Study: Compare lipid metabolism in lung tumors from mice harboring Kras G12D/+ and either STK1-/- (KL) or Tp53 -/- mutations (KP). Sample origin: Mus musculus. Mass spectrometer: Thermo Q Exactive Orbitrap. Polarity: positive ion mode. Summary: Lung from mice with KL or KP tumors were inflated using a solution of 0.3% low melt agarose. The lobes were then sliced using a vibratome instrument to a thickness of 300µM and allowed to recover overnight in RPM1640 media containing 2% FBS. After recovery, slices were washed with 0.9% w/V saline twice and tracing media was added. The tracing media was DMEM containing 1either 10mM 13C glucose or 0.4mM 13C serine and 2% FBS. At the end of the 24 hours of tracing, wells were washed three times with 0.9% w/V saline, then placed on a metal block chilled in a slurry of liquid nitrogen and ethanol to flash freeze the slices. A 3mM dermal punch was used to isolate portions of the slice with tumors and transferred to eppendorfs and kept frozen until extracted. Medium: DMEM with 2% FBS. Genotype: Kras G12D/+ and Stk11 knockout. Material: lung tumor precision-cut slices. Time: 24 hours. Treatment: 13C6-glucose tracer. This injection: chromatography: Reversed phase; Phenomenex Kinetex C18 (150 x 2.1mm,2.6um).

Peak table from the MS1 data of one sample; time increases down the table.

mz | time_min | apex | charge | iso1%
1563.232 | 12.67 | 9.7e5 | - | -
851.771 | 12.68 | 2.7e6 | 1 | 25
1542.218 | 12.68 | 2.5e6 | 1 | 105
1624.224 | 12.68 | 1.9e6 | 1 | 104
563.540 | 12.68 | 1.6e6 | 1 | 49
685.435 | 12.68 | 1.5e6 | - | -
1524.169 | 12.68 | 1.1e6 | - | -
1607.218 | 12.68 | 1.1e6 | 1 | 145
629.550 | 12.68 | 9.5e5 | - | -
707.569 | 12.69 | 9.0e6 | 1 | 38
848.616 | 12.69 | 5.2e6 | 1 | 48
1342.927 | 12.69 | 3.1e6 | 1 | 111
1478.096 | 12.69 | 2.8e6 | 1 | 83
846.637 | 12.69 | 1.9e6 | - | -
1546.120 | 12.69 | 1.6e6 | 1 | 79
607.391 | 12.69 | 1.4e6 | - | -
772.693 | 12.69 | 1.4e6 | - | -
1563.155 | 12.69 | 9.8e5 | - | -
866.645 | 12.69 | 9.6e5 | - | -
837.675 | 12.69 | 9.5e5 | - | -
766.671 | 12.69 | 9.5e5 | - | -
779.567 | 12.70 | 7.1e6 | 1 | 36
835.668 | 12.70 | 3.8e6 | - | -
1522.166 | 12.70 | 2.8e6 | - | -
827.666 | 12.70 | 1.6e6 | 1 | 76
1510.121 | 12.70 | 1.1e6 | 1 | 81
932.864 | 12.70 | 8.7e5 | - | -
1552.110 | 12.71 | 2.1e6 | 1 | 119
1588.168 | 12.71 | 2.1e6 | 1 | 81
825.660 | 12.71 | 1.3e6 | 1 | 84
1567.179 | 12.71 | 9.0e5 | - | -
846.754 | 12.72 | 8.3e6 | 1 | 60
730.565 | 12.72 | 5.6e6 | 1 | 29
635.534 | 12.72 | 3.9e6 | 1 | 34
798.541 | 12.72 | 3.0e6 | 1 | 64
668.524 | 12.72 | 2.6e6 | 1 | 44
615.498 | 12.72 | 2.3e6 | 1 | 51
853.796 | 12.72 | 1.3e6 | - | -
824.657 | 12.72 | 1.1e6 | - | -
632.525 | 12.72 | 8.5e6 | 1 | 43
